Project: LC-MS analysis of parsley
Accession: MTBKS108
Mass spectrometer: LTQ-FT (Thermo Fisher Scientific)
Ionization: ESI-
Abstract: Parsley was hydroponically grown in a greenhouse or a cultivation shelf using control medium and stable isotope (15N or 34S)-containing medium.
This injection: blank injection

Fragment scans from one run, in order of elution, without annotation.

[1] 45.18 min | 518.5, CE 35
499.9, 100 | 482.5, 63 | 501.3, 54 | 510.1, 45 | 416.6, 43 | 455.8, 34 |
489.8, 20 | 472.9, 19 | 371.2, 19 | 480.4, 17 | 471.9, 16 | 449.8, 13 |
351.6, 12 | 448.0, 11 | 451.1, 10 | 394.2, 8 | 473.8, 7 | 490.5, 7 |
503.1, 5

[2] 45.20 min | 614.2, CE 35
569.9, 100 | 596.4, 96 | 595.5, 87 | 552.9, 74 | 567.8, 56 | 362.9, 51 |
599.0, 49 | 604.9, 49 | 557.6, 44 | 519.6, 39 | 581.9, 35 | 389.4, 29 |
518.2, 29 | 542.8, 29 | 597.9, 27 | 563.1, 27 | 599.7, 18 | 541.9, 14 |
550.6, 12 | 584.8, 10 | 547.0, 10 | 587.1, 6 | 582.8, 6

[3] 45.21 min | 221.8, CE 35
203.3, 100 | 204.0, 75 | 176.2, 13 | 177.9, 12 | 151.2, 8 | 186.0, 5 |
177.2, 4 | 149.6, 4 | 205.2, 3

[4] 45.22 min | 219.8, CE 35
201.1, 100 | 202.1, 36 | 175.0, 7 | 175.8, 3

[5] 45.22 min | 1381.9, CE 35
1351.3, 100 | 1320.1, 36 | 1381.8, 22

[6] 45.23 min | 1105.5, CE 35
1086.0, 100 | 1077.4, 56 | 1074.2, 18 | 1057.1, 13 | 1087.6, 13 | 1073.1, 4

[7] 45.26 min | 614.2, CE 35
578.0, 100 | 596.2, 73 | 562.9, 67 | 570.1, 47 | 612.1, 45 | 418.1, 45 |
567.9, 45 | 588.8, 42 | 595.2, 40 | 468.1, 34 | 484.1, 32 | 325.2, 30 |
500.8, 21 | 568.6, 21 | 546.1, 20 | 528.9, 17 | 521.7, 16 | 285.4, 14 |
511.4, 12

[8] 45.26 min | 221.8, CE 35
203.7, 100 | 222.0, 8 | 164.1, 5 | 176.2, 5 | 186.0, 3 | 200.1, 3 |
75.2, 3

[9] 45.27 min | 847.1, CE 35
800.6, 100 | 788.8, 58 | 775.0, 45 | 748.8, 44 | 846.8, 29 | 754.2, 28 |
823.4, 21 | 829.4, 14 | 681.6, 14 | 765.3, 13

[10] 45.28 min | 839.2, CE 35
821.0, 100 | 820.4, 69 | 710.7, 58 | 778.3, 30 | 802.9, 24 | 796.0, 18

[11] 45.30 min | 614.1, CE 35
605.4, 100 | 569.3, 99 | 591.5, 74 | 595.3, 70 | 596.4, 67 | 579.1, 66 |
560.5, 45 | 529.6, 45 | 598.8, 44 | 612.1, 42 | 592.4, 34 | 486.4, 32 |
526.9, 23 | 468.8, 19 | 424.8, 18 | 573.1, 8

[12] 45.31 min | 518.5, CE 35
482.2, 100 | 449.9, 68 | 450.9, 64 | 472.4, 56 | 473.1, 45 | 500.8, 32 |
504.3, 26 | 427.2, 18 | 390.1, 15 | 492.8, 13 | 422.3, 8
